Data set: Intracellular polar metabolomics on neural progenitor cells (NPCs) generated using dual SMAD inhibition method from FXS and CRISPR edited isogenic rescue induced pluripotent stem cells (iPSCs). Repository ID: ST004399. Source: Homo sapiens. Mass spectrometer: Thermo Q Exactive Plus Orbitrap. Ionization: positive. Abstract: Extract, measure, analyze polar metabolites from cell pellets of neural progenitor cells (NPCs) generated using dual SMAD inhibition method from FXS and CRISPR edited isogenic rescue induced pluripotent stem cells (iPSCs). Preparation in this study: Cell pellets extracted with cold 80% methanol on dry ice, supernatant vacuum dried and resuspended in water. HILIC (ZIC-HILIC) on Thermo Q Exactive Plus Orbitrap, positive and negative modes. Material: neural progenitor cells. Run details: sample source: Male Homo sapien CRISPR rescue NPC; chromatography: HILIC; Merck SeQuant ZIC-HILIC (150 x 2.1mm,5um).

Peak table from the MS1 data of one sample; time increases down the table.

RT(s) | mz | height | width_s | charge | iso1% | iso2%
397 | 89.072 | 7.1e4 | 10 | - | - | -
397 | 222.116 | 6.8e4 | 14 | - | - | -
397 | 145.985 | 5.5e4 | 9 | - | - | -
398 | 378.132 | 1.8e5 | 16 | - | - | -
398 | 79.042 | 1.8e5 | 27 | - | - | -
398 | 169.133 | 8.1e4 | 36 | - | - | -
398 | 149.082 | 6.3e4 | 34 | - | - | -
400 | 116.084 | 5.1e5 | 10 | - | - | -
400 | 116.078 | 3.8e5 | 13 | - | - | -
400 | 160.034 | 3.3e5 | 13 | - | - | -
400 | 327.158 | 2.0e5 | 14 | - | - | -
400 | 105.122 | 1.5e5 | 76 | - | - | -
400 | 180.113 | 1.4e5 | 50 | - | - | -
400 | 128.090 | 1.3e5 | 41 | - | - | -
400 | 71.062 | 1.2e5 | 9 | - | - | -
400 | 322.054 | 1.1e5 | 16 | - | - | -
400 | 445.165 | 8.9e4 | 10 | - | - | -
400 | 245.113 | 6.4e4 | 14 | - | - | -
401 | 180.102 | 6.4e5 | 16 | - | - | -
401 | 283.132 | 2.4e5 | 10 | - | - | -
401 | 162.091 | 1.9e5 | 11 | - | - | -
401 | 184.181 | 1.8e5 | 100 | - | - | -
401 | 381.079 | 1.7e5 | 9 | - | - | -
401 | 216.123 | 1.7e5 | 13 | - | - | -
401 | 354.169 | 1.5e5 | 17 | - | - | -
401 | 142.086 | 1.3e5 | 30 | - | - | -
401 | 158.040 | 1.3e5 | 43 | - | - | -
401 | 224.091 | 1.1e5 | 23 | - | - | -
401 | 310.176 | 1.0e5 | 20 | - | - | -
401 | 236.035 | 9.7e4 | 20 | - | - | -
401 | 273.121 | 8.3e4 | 7 | - | - | -
403 | 194.085 | 4.5e5 | 79 | - | - | -
403 | 198.112 | 3.4e5 | 16 | - | - | -
403 | 368.166 | 2.7e5 | 10 | 1 | 30 | -
403 | 220.093 | 2.4e5 | 17 | - | - | -
403 | 155.081 | 2.3e5 | 83 | - | - | -
403 | 126.092 | 1.8e5 | 23 | - | - | -
403 | 294.129 | 1.6e5 | 11 | - | - | -
403 | 140.068 | 1.6e5 | 16 | - | - | -
403 | 149.128 | 1.4e5 | 107 | - | - | -
403 | 268.186 | 1.2e5 | 17 | - | - | -
403 | 280.186 | 1.2e5 | 62 | - | - | -
403 | 150.091 | 1.2e5 | 53 | - | - | -
403 | 104.120 | 8.6e4 | 9 | - | - | -
403 | 164.070 | 6.9e4 | 36 | - | - | -
403 | 122.060 | 6.8e4 | 37 | - | - | -
404 | 145.133 | 7.2e5 | 92 | - | - | -
404 | 157.097 | 6.9e5 | 21 | - | - | -
404 | 84.081 | 2.7e5 | 96 | - | - | -
404 | 255.155 | 2.5e5 | 33 | - | - | -
404 | 145.097 | 2.1e5 | 130 | - | - | -
404 | 175.144 | 1.6e5 | 59 | - | - | -
404 | 144.138 | 1.5e5 | 10 | - | - | -
404 | 138.091 | 1.4e5 | 17 | - | - | -
404 | 124.076 | 1.3e5 | 70 | - | - | -
404 | 390.148 | 1.2e5 | 10 | - | - | -
404 | 209.149 | 9.5e4 | 79 | - | - | -
404 | 247.128 | 8.8e4 | 29 | - | - | -
404 | 208.108 | 8.6e4 | 49 | - | - | -
404 | 148.087 | 8.4e4 | 19 | - | - | -
404 | 310.107 | 7.8e4 | 9 | - | - | -
404 | 114.078 | 7.2e4 | 20 | - | - | -
404 | 120.053 | 6.6e4 | 13 | - | - | -
406 | 117.077 | 2.5e5 | 13 | - | - | -
406 | 150.077 | 2.0e5 | 10 | - | - | -
406 | 95.050 | 2.0e5 | 16 | - | - | -
406 | 191.186 | 1.7e5 | 53 | - | - | -
406 | 198.089 | 1.6e5 | 11 | - | - | -
406 | 247.106 | 1.3e5 | 31 | - | - | -
406 | 222.123 | 9.4e4 | 66 | - | - | -
406 | 202.155 | 7.9e4 | 17 | - | - | -
406 | 75.056 | 5.5e4 | 21 | - | - | -
407 | 147.044 | 6.1e5 | 14 | - | - | -
407 | 91.055 | 5.6e5 | 16 | - | - | -
407 | 144.113 | 3.7e5 | 86 | - | - | -
407 | 206.102 | 1.7e5 | 24 | - | - | -
407 | 143.154 | 1.6e5 | 21 | - | - | -
407 | 157.045 | 1.2e5 | 13 | - | - | -
407 | 212.084 | 1.2e5 | 19 | - | - | -
407 | 118.134 | 9.8e4 | 66 | - | - | -
407 | 112.112 | 9.6e4 | 94 | - | - | -
407 | 152.082 | 8.6e4 | 33 | - | - | -
407 | 248.113 | 6.8e4 | 17 | - | - | -
407 | 157.170 | 6.4e4 | 34 | - | - | -
408 | 119.049 | 6.4e5 | 16 | - | - | -
408 | 146.165 | 4.1e5 | 92 | - | - | -
408 | 140.082 | 1.6e5 | 102 | - | - | -
408 | 116.088 | 1.2e5 | 21 | - | - | -
408 | 178.086 | 1.1e5 | 23 | - | - | -
408 | 83.050 | 1.0e5 | 24 | - | - | -
408 | 131.082 | 9.9e4 | 94 | - | - | -
408 | 236.072 | 9.3e4 | 30 | - | - | -
408 | 105.074 | 8.5e4 | 66 | - | - | -
408 | 453.209 | 8.2e4 | 23 | - | - | -
408 | 208.097 | 7.8e4 | 11 | - | - | -
408 | 192.138 | 7.8e4 | 60 | - | - | -
408 | 158.165 | 7.7e4 | 37 | - | - | -
408 | 358.218 | 6.0e4 | 14 | - | - | -
410 | 241.154 | 7.2e5 | 16 | 1 | 14 | -
410 | 226.045 | 2.4e5 | 14 | - | - | -
410 | 179.154 | 1.4e5 | 30 | - | - | -
410 | 225.144 | 1.4e5 | 59 | - | - | -
410 | 179.081 | 1.2e5 | 100 | - | - | -
410 | 168.149 | 1.1e5 | 19 | - | - | -
410 | 215.139 | 1.0e5 | 21 | - | - | -
410 | 223.108 | 9.7e4 | 36 | - | - | -
410 | 187.144 | 9.2e4 | 54 | - | - | -
410 | 150.055 | 7.0e4 | 14 | - | - | -
410 | 239.248 | 6.3e4 | 27 | - | - | -
410 | 168.102 | 5.6e4 | 13 | - | - | -
411 | 178.133 | 1.8e5 | 107 | - | - | -
411 | 189.160 | 1.5e5 | 49 | - | - | -
411 | 224.058 | 1.4e5 | 17 | - | - | -
411 | 228.102 | 1.3e5 | 20 | - | - | -
411 | 246.112 | 1.2e5 | 17 | - | - | -
411 | 158.117 | 1.1e5 | 39 | - | - | -
411 | 140.126 | 9.1e4 | 94 | - | - | -
411 | 240.095 | 8.6e4 | 19 | - | - | -
411 | 206.081 | 8.0e4 | 20 | - | - | -
411 | 223.154 | 7.6e4 | 23 | - | - | -
411 | 245.149 | 7.1e4 | 39 | - | - | -
411 | 183.149 | 5.6e4 | 13 | - | - | -
413 | 141.051 | 2.5e5 | 67 | - | - | -
413 | 121.065 | 1.9e5 | 17 | - | - | -
413 | 288.203 | 1.9e5 | 20 | - | - | -
413 | 193.155 | 1.6e5 | 96 | - | - | -
413 | 136.087 | 1.3e5 | 79 | - | - | -
413 | 166.046 | 1.0e5 | 37 | - | - | -
413 | 184.144 | 1.0e5 | 97 | - | - | -
413 | 227.102 | 8.6e4 | 36 | - | - | -
413 | 286.103 | 7.9e4 | 13 | - | - | -
413 | 135.092 | 6.8e4 | 10 | - | - | -
413 | 232.154 | 6.2e4 | 11 | - | - | -
414 | 183.080 | 8.6e4 | 66 | - | - | -
416 | 218.113 | 2.1e5 | 13 | - | - | -
416 | 119.126 | 1.6e5 | 20 | - | - | -
416 | 89.071 | 7.6e4 | 23 | - | - | -
416 | 116.127 | 7.1e4 | 29 | - | - | -
417 | 114.103 | 4.1e5 | 86 | - | - | -
417 | 225.131 | 2.6e5 | 109 | - | - | -
417 | 192.113 | 1.9e5 | 69 | - | - | -
417 | 239.160 | 1.2e5 | 34 | - | - | -
417 | 183.160 | 1.0e5 | 19 | - | - | -
417 | 277.083 | 9.4e4 | 14 | - | - | -
417 | 217.105 | 7.9e4 | 13 | - | - | -
417 | 204.179 | 7.7e4 | 19 | - | - | -
417 | 105.099 | 5.9e4 | 16 | - | - | -
417 | 142.123 | 5.3e4 | 13 | - | - | -
418 | 114.066 | 7.2e5 | 86 | - | - | -
418 | 123.085 | 5.1e5 | 76 | - | - | -
418 | 229.154 | 4.9e5 | 13 | - | - | -
418 | 128.118 | 3.5e5 | 83 | - | - | -
418 | 255.101 | 2.8e5 | 11 | - | - | -
418 | 132.149 | 1.6e5 | 82 | - | - | -
418 | 161.128 | 9.1e4 | 102 | - | - | -
418 | 156.991 | 9.1e4 | 33 | - | - | -
418 | 112.076 | 8.9e4 | 60 | - | - | -
418 | 210.112 | 7.9e4 | 49 | - | - | -
418 | 381.079 | 7.4e4 | 10 | - | - | -
418 | 365.207 | 6.7e4 | 14 | - | - | -
418 | 164.128 | 5.9e4 | 16 | - | - | -
420 | 139.018 | 5.0e5 | 74 | - | - | -
420 | 97.992 | 3.5e5 | 90 | - | - | -
420 | 343.233 | 2.4e5 | 13 | - | - | -
420 | 275.091 | 8.0e4 | 10 | - | - | -
421 | 146.099 | 1.4e5 | 19 | - | - | -
421 | 97.029 | 5.6e4 | 10 | - | - | -
423 | 102.128 | 5.7e5 | 60 | 1 | 9 | -
423 | 94.045 | 9.5e4 | 21 | - | - | -
423 | 160.181 | 8.6e4 | 40 | - | - | -
423 | 112.095 | 8.2e4 | 27 | - | - | -
423 | 163.123 | 7.9e4 | 14 | - | - | -
423 | 87.056 | 7.3e4 | 24 | - | - | -
424 | 139.123 | 7.6e5 | 19 | - | - | -
424 | 162.106 | 4.2e5 | 11 | - | - | -
424 | 371.113 | 2.2e5 | 11 | - | - | -
424 | 294.202 | 1.9e5 | 39 | - | - | -
424 | 118.091 | 1.4e5 | 24 | - | - | -
424 | 236.035 | 1.1e5 | 30 | - | - | -
424 | 350.101 | 1.0e5 | 9 | - | - | -
424 | 170.064 | 9.6e4 | 7 | - | - | -
424 | 162.046 | 9.2e4 | 10 | - | - | -
424 | 154.053 | 8.6e4 | 19 | - | - | -
424 | 177.139 | 6.4e4 | 13 | - | - | -
426 | 139.018 | 5.0e5 | 21 | - | - | -
426 | 125.038 | 3.4e5 | 89 | - | - | -
426 | 263.196 | 2.7e5 | 11 | - | - | -
426 | 82.014 | 1.6e5 | 70 | - | - | -
426 | 264.191 | 1.3e5 | 44 | - | - | -
426 | 380.148 | 1.1e5 | 11 | - | - | -
426 | 103.039 | 1.1e5 | 11 | - | - | -
426 | 106.100 | 9.1e4 | 31 | - | - | -
426 | 161.071 | 8.3e4 | 39 | - | - | -
426 | 282.202 | 7.5e4 | 31 | - | - | -
426 | 136.097 | 7.4e4 | 41 | - | - | -
426 | 208.108 | 7.3e4 | 16 | - | - | -
426 | 72.045 | 7.2e4 | 31 | - | - | -
427 | 146.123 | 7.4e5 | 16 | - | - | -
427 | 102.092 | 4.4e5 | 76 | - | - | -
427 | 163.109 | 2.9e5 | 13 | - | - | -
